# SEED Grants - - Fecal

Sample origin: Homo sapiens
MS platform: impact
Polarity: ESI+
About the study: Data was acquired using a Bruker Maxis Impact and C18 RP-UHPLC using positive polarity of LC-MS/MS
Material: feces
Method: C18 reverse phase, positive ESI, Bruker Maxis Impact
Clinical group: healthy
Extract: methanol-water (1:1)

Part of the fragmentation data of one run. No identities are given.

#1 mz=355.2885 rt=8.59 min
{"peakList": [[354.4144, 17.4], [355.2431, 4.5], [355.2884, 100.0], [355.4189, 3.9]]}

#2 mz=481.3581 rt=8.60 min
{"peakList": [[83.0877, 5.3], [97.1007, 4.6], [109.1025, 4.7], [125.0981, 5.1], [171.1022, 6.6], [189.1171, 7.3], [441.2993, 4.4], [445.3246, 7.9], [478.3372, 9.1], [478.4066, 17.5], [479.3443, 12.4], [479.4149, 13.6], [481.3583, 100.0]]}

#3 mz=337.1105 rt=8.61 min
{"peakList": [[335.1880, 10.1], [337.1109, 100.0]]}

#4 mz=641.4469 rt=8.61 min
{"peakList": [[175.1360, 0.5], [305.1600, 1.5], [389.2608, 0.6], [638.4376, 0.9], [639.4387, 1.6], [641.4478, 100.0]]}

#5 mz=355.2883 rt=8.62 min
{"peakList": [[353.2311, 3.1], [355.2881, 100.0]]}

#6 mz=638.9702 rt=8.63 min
{"peakList": [[115.0749, 8.8], [117.0929, 17.9], [157.1082, 12.2], [157.1288, 8.5], [175.1367, 21.7], [303.1445, 8.8], [305.1648, 37.3], [313.2095, 9.0], [321.2434, 9.6], [325.2054, 16.1], [331.2134, 8.9], [337.1148, 15.2], [339.2575, 11.8], [389.2557, 18.7], [447.2994, 15.1], [505.3377, 11.3], [563.3880, 15.1], [571.3919, 13.3], [621.4341, 20.4], [635.4482, 37.2], [636.4297, 38.7], [637.4447, 100.0]]}

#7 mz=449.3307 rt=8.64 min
{"peakList": [[161.1355, 3.1], [362.2673, 3.2], [409.3214, 3.6], [446.3179, 12.9], [447.3280, 16.0], [447.3978, 3.3], [449.3324, 100.0]]}

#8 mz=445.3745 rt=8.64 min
{"peakList": [[107.0876, 8.0], [135.1189, 4.2], [137.1326, 4.0], [177.1631, 4.6], [179.0723, 5.1], [259.0354, 4.8], [315.1023, 5.6], [341.2408, 4.4], [359.2512, 5.4], [389.1733, 7.4], [442.3397, 7.7], [443.3419, 100.0]]}

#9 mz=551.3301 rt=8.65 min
{"peakList": [[119.0838, 3.3], [175.1163, 3.3], [211.0965, 4.5], [217.1089, 11.8], [375.1827, 3.2], [376.3983, 2.9], [377.1986, 3.0], [384.2219, 2.8], [421.1936, 3.5], [423.3539, 3.3], [449.2575, 7.6], [450.2625, 3.8], [451.2731, 6.3], [477.2515, 10.5], [478.2556, 4.8], [495.2660, 14.0], [496.2703, 5.0], [548.3768, 7.0], [549.3867, 67.6], [551.3304, 100.0]]}

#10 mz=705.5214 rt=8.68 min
{"peakList": [[140.0734, 1.2], [226.9533, 1.8], [349.1877, 1.8], [351.0760, 1.2], [365.1406, 10.3], [366.1434, 1.6], [542.4502, 6.0], [543.4597, 1.6], [651.3564, 1.8], [702.5218, 6.7], [703.3931, 1.9], [703.5082, 14.6], [703.9636, 2.1], [705.5236, 100.0]]}

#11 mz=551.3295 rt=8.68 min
{"peakList": [[217.1082, 27.2], [249.1505, 25.9], [485.3699, 5.8], [486.3715, 4.7], [548.3751, 24.5], [549.3015, 7.3], [549.3863, 100.0], [551.3261, 38.9]]}

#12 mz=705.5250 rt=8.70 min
{"peakList": [[158.9649, 0.9], [226.9511, 1.1], [349.1921, 1.1], [365.1430, 5.2], [366.1457, 1.1], [430.8591, 1.0], [533.3190, 0.9], [540.4854, 0.9], [542.4506, 4.6], [543.4526, 1.0], [649.3235, 1.1], [670.4724, 2.3], [670.9727, 1.8], [701.5272, 2.2], [702.5327, 5.3], [703.4895, 9.6], [703.9597, 1.9], [705.5244, 100.0]]}

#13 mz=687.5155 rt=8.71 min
{"peakList": [[321.2029, 2.1], [349.1891, 11.2], [350.1915, 2.2], [351.0837, 2.6], [529.3569, 1.9], [640.9420, 3.6], [684.4644, 8.2], [684.9352, 3.3], [685.4956, 42.7], [685.9764, 3.8], [687.5126, 100.0]]}

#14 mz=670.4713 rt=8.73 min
{"peakList": [[90.9787, 0.8], [117.0910, 1.2], [158.9658, 1.0], [175.1344, 1.4], [233.1823, 0.6], [365.1393, 1.0], [505.3434, 0.5], [667.4620, 3.5], [667.5203, 8.8], [667.9080, 0.8], [667.9836, 0.5], [668.4056, 1.2], [668.4700, 2.5], [668.5218, 3.4], [670.4695, 100.0]]}

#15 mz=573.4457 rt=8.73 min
{"peakList": [[161.1343, 0.6], [261.1153, 1.1], [337.1074, 1.1], [365.1378, 0.6], [553.3893, 0.6], [569.4036, 0.5], [570.3857, 0.8], [570.4413, 1.1], [571.4254, 5.6], [571.8761, 0.6], [573.4443, 100.0]]}

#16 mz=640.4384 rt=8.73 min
{"peakList": [[211.0974, 2.0], [227.1288, 2.0], [305.1620, 11.6], [317.1760, 4.0], [325.2057, 3.3], [337.1089, 3.9], [390.8617, 2.3], [485.3557, 1.9], [590.3967, 2.3], [637.3072, 2.5], [637.4324, 15.1], [637.9161, 4.9], [638.0677, 2.0], [638.4252, 10.5], [638.5115, 5.2], [638.9252, 6.1], [640.4389, 100.0]]}

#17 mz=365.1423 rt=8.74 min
{"peakList": [[90.9778, 10.8], [95.0862, 4.1], [109.1022, 5.8], [117.0687, 4.2], [119.0868, 5.8], [131.0874, 7.1], [133.1020, 7.5], [135.1162, 4.5], [145.1037, 17.8], [147.1193, 6.6], [158.9695, 7.7], [159.1192, 11.8], [173.1335, 3.4], [185.1360, 3.4], [199.1509, 4.2], [213.1703, 5.2], [226.9541, 4.8], [243.1014, 8.4], [255.2175, 4.8], [300.8918, 3.9], [365.1415, 100.0]]}

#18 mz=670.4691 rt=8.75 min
{"peakList": [[117.0933, 0.6], [157.1056, 0.6], [175.1358, 0.6], [331.2183, 0.5], [389.2573, 0.5], [447.3009, 0.5], [667.4383, 1.5], [667.5237, 2.7], [668.4512, 1.3], [668.5198, 1.3], [670.4694, 100.0]]}

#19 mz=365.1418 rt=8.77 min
{"peakList": [[90.9783, 6.4], [95.0878, 8.4], [105.0350, 4.1], [105.0703, 7.2], [109.1020, 6.0], [119.0871, 3.4], [133.1013, 4.2], [143.0871, 3.5], [145.1025, 14.7], [147.1190, 6.5], [149.1367, 3.5], [157.1023, 7.0], [158.9674, 4.5], [159.1179, 13.1], [161.1348, 3.4], [173.1354, 4.2], [199.1519, 3.2], [213.1681, 3.6], [226.9554, 4.4], [243.1027, 3.8], [300.8918, 7.1], [365.1420, 100.0]]}

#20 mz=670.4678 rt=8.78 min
{"peakList": [[117.0930, 0.6], [389.2581, 0.7], [407.2104, 0.7], [447.2993, 0.7], [563.3905, 0.6], [667.4056, 0.7], [667.4753, 0.8], [667.5198, 1.3], [668.4722, 0.9], [668.5157, 1.0], [670.4683, 100.0]]}

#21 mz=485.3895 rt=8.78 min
{"peakList": [[300.8921, 0.9], [355.2918, 0.9], [445.3133, 0.9], [483.3514, 4.4], [485.3885, 100.0]]}

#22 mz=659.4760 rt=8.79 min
{"peakList": [[117.0923, 19.9], [157.1056, 6.3], [157.1265, 6.0], [175.1341, 19.4], [176.1385, 8.1], [186.1234, 6.7], [233.1805, 13.0], [305.1624, 36.5], [313.2006, 13.8], [331.2145, 6.0], [371.2503, 7.4], [389.2609, 14.0], [390.2606, 7.3], [447.2979, 24.8], [448.3049, 6.8], [505.3446, 19.6], [563.3906, 10.5], [564.3896, 7.2], [621.4278, 13.1], [622.4384, 7.7], [656.4727, 8.0], [657.5001, 100.0]]}

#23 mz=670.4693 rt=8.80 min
{"peakList": [[117.0922, 0.6], [389.2575, 0.6], [407.2104, 1.1], [447.2992, 0.7], [667.4100, 0.6], [667.4628, 0.7], [667.5228, 1.2], [667.9546, 0.5], [668.4901, 0.6], [670.4690, 100.0]]}

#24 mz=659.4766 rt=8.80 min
{"peakList": [[99.0807, 8.3], [117.0928, 33.5], [157.1063, 11.8], [175.1356, 28.7], [186.1275, 8.9], [233.1793, 15.7], [305.1628, 31.5], [313.2017, 16.2], [331.2146, 14.9], [371.2488, 9.3], [389.2592, 33.0], [447.2992, 31.6], [448.3025, 8.4], [505.3443, 21.1], [506.3425, 9.4], [545.3817, 8.6], [563.3906, 26.7], [564.3916, 8.6], [619.4219, 7.6], [621.4277, 21.4], [656.4580, 14.9], [657.4985, 100.0]]}

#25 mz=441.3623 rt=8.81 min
{"peakList": [[147.1181, 3.0], [383.3404, 2.0], [425.3484, 5.8], [438.3314, 2.2], [439.3437, 4.8], [441.3625, 100.0]]}

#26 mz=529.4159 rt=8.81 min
{"peakList": [[187.1565, 1.1], [189.1634, 0.9], [203.1786, 0.7], [321.2477, 0.8], [526.3822, 0.7], [526.4177, 0.7], [527.3989, 6.2], [529.4158, 100.0]]}

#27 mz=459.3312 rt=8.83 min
{"peakList": [[401.2243, 1.2], [442.2897, 0.8], [444.3095, 0.6], [457.3163, 10.9], [459.3312, 100.0]]}

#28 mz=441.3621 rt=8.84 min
{"peakList": [[109.1007, 1.4], [135.1187, 1.2], [147.1196, 1.7], [189.1651, 1.7], [259.2119, 1.2], [420.3524, 1.2], [425.3485, 3.1], [426.3513, 1.2], [438.3515, 10.7], [439.2619, 1.2], [439.3622, 9.6], [441.3638, 100.0]]}

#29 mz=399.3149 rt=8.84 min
{"peakList": [[397.3359, 37.3], [399.3141, 100.0]]}

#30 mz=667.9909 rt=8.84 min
{"peakList": [[117.0906, 24.1], [157.1066, 10.0], [157.1257, 10.0], [175.1383, 12.9], [233.1817, 11.6], [255.1631, 12.0], [313.2007, 20.5], [331.2091, 10.2], [371.2404, 11.7], [389.2606, 19.3], [407.2133, 18.8], [447.3035, 27.3], [459.3303, 32.1], [460.3376, 20.5], [505.3460, 24.9], [524.5150, 16.5], [563.3857, 22.2], [621.4100, 13.8], [664.4694, 31.2], [665.5042, 100.0], [666.4665, 41.3]]}

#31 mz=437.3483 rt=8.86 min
{"peakList": [[109.1037, 2.0], [121.1021, 1.0], [135.1186, 1.8], [137.1295, 1.0], [177.1642, 1.1], [189.1656, 1.7], [205.1632, 1.3], [213.1314, 1.0], [215.1800, 1.5], [235.1730, 1.0], [255.2142, 1.1], [285.2224, 1.0], [287.2407, 2.0], [419.3376, 2.3], [423.3730, 1.3], [435.2760, 1.7], [435.3308, 1.2], [435.3856, 1.4], [437.3483, 100.0]]}

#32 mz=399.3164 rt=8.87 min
{"peakList": [[397.3345, 48.9], [399.3150, 100.0]]}

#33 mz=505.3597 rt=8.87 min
{"peakList": [[249.1154, 2.4], [459.3363, 1.9], [460.3297, 3.9], [461.3403, 16.5], [462.3417, 4.2], [463.3262, 4.5], [463.3629, 5.1], [464.3323, 2.3], [465.3443, 2.5], [467.3554, 2.4], [481.3778, 2.2], [502.3491, 4.5], [503.3654, 11.0], [503.4192, 5.5], [505.3590, 100.0]]}

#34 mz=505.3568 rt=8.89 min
{"peakList": [[184.8933, 1.5], [249.1124, 3.0], [437.3515, 1.6], [460.3315, 3.3], [461.3363, 15.2], [462.3409, 2.7], [463.3273, 2.4], [463.3640, 4.4], [464.3648, 2.3], [481.3735, 4.7], [502.3578, 3.4], [502.8571, 1.8], [503.3210, 5.8], [503.3695, 10.6], [505.3587, 100.0]]}

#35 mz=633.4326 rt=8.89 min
{"peakList": [[101.0598, 4.6], [133.0897, 2.2], [226.9553, 9.1], [317.1728, 2.7], [323.2615, 2.3], [333.2108, 3.6], [447.3299, 8.0], [448.3425, 2.9], [597.4141, 2.2], [630.4254, 13.5], [630.9240, 5.3], [631.4330, 65.4], [633.4320, 100.0]]}

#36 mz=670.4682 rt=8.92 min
{"peakList": [[97.0630, 1.6], [143.1066, 1.4], [197.0103, 1.4], [365.1467, 1.6], [459.3325, 6.1], [460.3264, 2.0], [619.4091, 1.8], [633.4350, 1.5], [666.7502, 2.0], [667.0970, 2.1], [667.4254, 8.5], [667.4760, 8.0], [667.5169, 10.8], [667.9019, 2.0], [667.9622, 3.1], [668.3525, 1.4], [668.4620, 8.7], [668.5157, 5.7], [668.6450, 1.3], [668.9133, 1.3], [668.9579, 2.5], [670.4653, 100.0]]}

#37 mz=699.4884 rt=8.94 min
{"peakList": [[117.0925, 0.7], [175.1363, 0.7], [226.9543, 1.1], [255.1620, 0.5], [261.1149, 1.0], [311.3044, 0.7], [349.1867, 3.6], [350.1952, 0.6], [389.2573, 0.6], [401.2372, 1.4], [447.3037, 0.6], [459.3290, 2.8], [505.3483, 0.5], [563.3887, 0.5], [669.9598, 0.5], [696.1063, 0.6], [696.4678, 2.3], [696.8014, 0.6], [696.9604, 1.0], [697.4752, 6.8], [697.9777, 3.4], [699.4896, 100.0]]}

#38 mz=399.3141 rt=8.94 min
{"peakList": [[95.0854, 4.1], [107.0876, 3.1], [109.1022, 4.8], [123.1157, 3.8], [133.1042, 3.7], [147.1214, 4.2], [157.1037, 4.1], [159.1198, 9.5], [175.1121, 4.8], [175.1577, 3.4], [177.1281, 3.5], [213.1775, 3.6], [215.1442, 3.2], [225.1679, 3.7], [253.2014, 3.5], [365.3263, 6.6], [383.3369, 7.3], [384.3381, 4.4], [397.3029, 4.1], [397.3368, 4.3], [399.3147, 100.0]]}

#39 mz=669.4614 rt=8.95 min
{"peakList": [[143.1102, 4.1], [227.1265, 2.8], [317.2176, 2.4], [666.4311, 6.0], [666.5123, 12.9], [666.7670, 6.3], [666.9457, 4.8], [667.0920, 10.2], [667.4616, 24.4], [667.5219, 23.0], [667.8922, 2.3], [667.9589, 8.8], [669.4607, 100.0]]}

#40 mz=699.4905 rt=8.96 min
{"peakList": [[117.0929, 1.2], [349.1877, 1.0], [401.2309, 0.8], [447.2979, 0.9], [696.4665, 0.9], [696.9767, 0.6], [697.4756, 2.6], [697.9757, 1.2], [699.4903, 100.0]]}

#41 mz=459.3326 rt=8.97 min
{"peakList": [[121.1010, 4.3], [149.1357, 5.1], [175.1501, 4.3], [243.2105, 7.2], [411.3653, 13.3], [412.3663, 4.6], [439.3589, 19.4], [440.3686, 9.2], [456.3696, 5.5], [457.3525, 17.0], [459.3308, 100.0]]}

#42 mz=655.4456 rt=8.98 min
{"peakList": [[87.0442, 1.4], [305.1594, 10.5], [306.1636, 1.8], [311.2968, 1.3], [337.1111, 7.5], [338.1116, 8.3], [339.1139, 2.3], [465.3216, 1.3], [504.3170, 1.2], [603.4285, 1.2], [632.4379, 5.0], [632.9468, 3.7], [633.4448, 2.2], [651.4593, 1.1], [651.9533, 1.1], [652.0862, 3.0], [652.4390, 11.7], [652.7533, 2.1], [652.9437, 5.3], [653.4471, 25.3], [655.4448, 100.0]]}

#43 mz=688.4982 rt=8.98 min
{"peakList": [[117.0926, 80.0], [157.1057, 26.1], [175.1349, 43.2], [186.1286, 26.1], [233.1775, 39.1], [313.2057, 32.6], [331.2173, 40.3], [371.2491, 22.9], [389.2602, 65.5], [390.2669, 21.7], [447.2980, 76.8], [503.3308, 22.3], [505.3382, 51.4], [563.3798, 55.3], [621.4302, 55.4], [655.4467, 26.0], [655.9404, 22.0], [679.4712, 46.6], [685.4542, 52.3], [685.4969, 100.0], [686.4638, 73.7], [686.9631, 56.3]]}

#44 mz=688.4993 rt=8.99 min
{"peakList": [[117.0926, 88.0], [157.1073, 39.2], [175.1355, 67.8], [186.1277, 37.2], [233.1778, 40.0], [313.2034, 38.1], [331.2151, 19.5], [371.2456, 27.5], [389.2574, 73.4], [447.3005, 98.5], [448.2939, 18.7], [505.3401, 78.8], [563.3879, 59.9], [619.4124, 24.7], [621.4356, 47.1], [622.4415, 17.8], [655.9373, 17.8], [679.4647, 36.3], [680.4787, 19.3], [685.4947, 84.0], [686.4600, 100.0], [686.9692, 60.9]]}

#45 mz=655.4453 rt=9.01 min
{"peakList": [[305.1628, 5.8], [311.2983, 1.3], [337.1109, 12.2], [338.1126, 11.8], [339.1137, 2.2], [504.3226, 1.2], [622.4107, 1.1], [632.4376, 6.3], [632.9451, 4.2], [651.9282, 1.5], [652.0898, 1.7], [652.4331, 9.4], [652.7502, 1.3], [652.9428, 5.0], [653.4481, 18.2], [653.9443, 10.8], [655.4449, 100.0]]}

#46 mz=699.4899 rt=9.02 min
{"peakList": [[117.0925, 0.8], [389.2571, 0.6], [447.3022, 0.8], [505.3413, 0.5], [563.3859, 0.5], [696.4706, 0.5], [697.4755, 0.8], [699.4901, 100.0]]}

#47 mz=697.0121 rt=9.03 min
{"peakList": [[117.0934, 28.5], [157.1054, 14.3], [175.1350, 26.3], [186.1261, 16.1], [211.0985, 9.9], [233.1802, 17.4], [313.1990, 14.4], [331.2133, 13.8], [349.1924, 9.3], [389.2572, 27.8], [401.2366, 16.7], [429.2853, 10.4], [447.3030, 29.8], [505.3448, 37.3], [506.3571, 18.4], [563.3867, 23.8], [621.4227, 22.3], [679.4711, 12.9], [693.4681, 100.0], [694.4700, 93.8], [695.4031, 10.5], [695.4714, 67.7]]}

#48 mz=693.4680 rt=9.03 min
{"peakList": [[117.0898, 8.3], [157.1055, 3.8], [175.1346, 7.5], [186.1252, 4.8], [226.9524, 4.2], [233.1769, 5.0], [313.2060, 4.4], [389.2549, 6.9], [437.2233, 8.8], [447.3019, 9.0], [505.3562, 22.8], [506.3530, 3.4], [563.3856, 7.6], [564.3865, 4.6], [621.4338, 7.0], [679.4714, 8.2], [689.9865, 4.3], [690.4339, 3.9], [690.4787, 14.4], [691.4748, 21.6], [691.9604, 6.0], [693.4641, 100.0]]}

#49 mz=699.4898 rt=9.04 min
{"peakList": [[117.0917, 0.6], [175.1353, 0.5], [389.2566, 0.6], [447.3000, 0.9], [505.3450, 0.7], [563.3887, 0.6], [696.4717, 0.7], [697.4779, 1.1], [699.4899, 100.0]]}

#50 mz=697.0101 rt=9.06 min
{"peakList": [[99.0817, 17.5], [117.0914, 26.5], [157.1057, 16.9], [175.1343, 37.2], [186.1258, 15.9], [233.1777, 19.8], [313.2016, 13.8], [349.1867, 24.0], [389.2552, 49.9], [401.2378, 22.2], [429.2882, 14.0], [437.2208, 18.1], [447.2998, 32.4], [505.3446, 47.5], [563.3812, 28.7], [621.4271, 22.3], [679.4733, 22.4], [693.4677, 100.0], [694.4695, 91.6], [695.2219, 14.8], [695.4738, 72.1]]}

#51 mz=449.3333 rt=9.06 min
{"peakList": [[447.2564, 5.1], [447.3300, 100.0], [449.3366, 50.7]]}

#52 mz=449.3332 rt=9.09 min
{"peakList": [[447.3310, 100.0], [449.3328, 28.6]]}

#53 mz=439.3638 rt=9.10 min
{"peakList": [[83.0857, 2.6], [109.1041, 3.0], [119.0847, 4.2], [121.1017, 4.8], [123.1175, 3.7], [133.1043, 3.6], [135.0812, 3.0], [137.1337, 3.1], [147.1179, 4.9], [149.0962, 7.2], [173.1357, 2.7], [193.1677, 2.8], [205.1609, 3.5], [233.1614, 2.8], [233.1933, 6.1], [285.2301, 2.8], [287.2397, 8.5], [301.2235, 6.2], [315.2420, 2.8], [437.3461, 6.0], [439.3633, 100.0]]}

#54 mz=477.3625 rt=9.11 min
{"peakList": [[219.1004, 8.1], [475.3686, 16.6], [477.3611, 100.0]]}

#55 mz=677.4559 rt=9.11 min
{"peakList": [[226.9577, 4.0], [243.1032, 3.4], [337.1103, 45.8], [338.1143, 11.0], [365.1410, 100.0], [366.1442, 23.8], [538.5253, 6.5], [673.5153, 3.5], [674.4464, 25.1], [674.5052, 23.5], [674.9503, 9.5], [675.3772, 11.8], [675.4712, 35.3], [675.9558, 12.1], [677.4596, 87.9]]}

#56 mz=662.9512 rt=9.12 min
{"peakList": [[90.9787, 4.7], [101.0613, 5.4], [363.2121, 4.5], [455.3894, 4.4], [477.3582, 4.1], [599.4370, 34.4], [600.4427, 6.0], [621.4155, 11.1], [659.4481, 24.1], [659.5106, 32.8], [659.9283, 8.5], [660.4086, 7.5], [660.4572, 21.7], [660.5133, 20.2], [660.5633, 7.2], [662.9534, 100.0]]}

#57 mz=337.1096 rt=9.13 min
{"peakList": [[335.1902, 12.5], [337.1084, 100.0]]}

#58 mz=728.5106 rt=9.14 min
{"peakList": [[175.1360, 1.0], [186.1256, 0.8], [233.1778, 0.7], [389.2572, 0.6], [447.3010, 0.8], [505.3452, 0.7], [563.3836, 0.6], [599.4355, 1.3], [621.4269, 0.5], [663.4612, 0.6], [724.4773, 1.0], [724.9821, 10.7], [725.4787, 6.2], [725.9865, 2.8], [726.5085, 2.0], [726.5588, 1.6], [726.9938, 0.8], [728.5103, 100.0]]}

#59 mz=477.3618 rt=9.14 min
{"peakList": [[475.3230, 9.8], [477.3615, 100.0]]}

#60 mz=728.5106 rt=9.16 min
{"peakList": [[117.0920, 0.5], [186.1278, 0.6], [505.3388, 0.6], [599.4370, 0.5], [724.9819, 4.3], [725.4825, 4.0], [725.5594, 1.1], [725.9853, 1.5], [726.4867, 0.7], [726.5262, 0.9], [728.5102, 100.0]]}
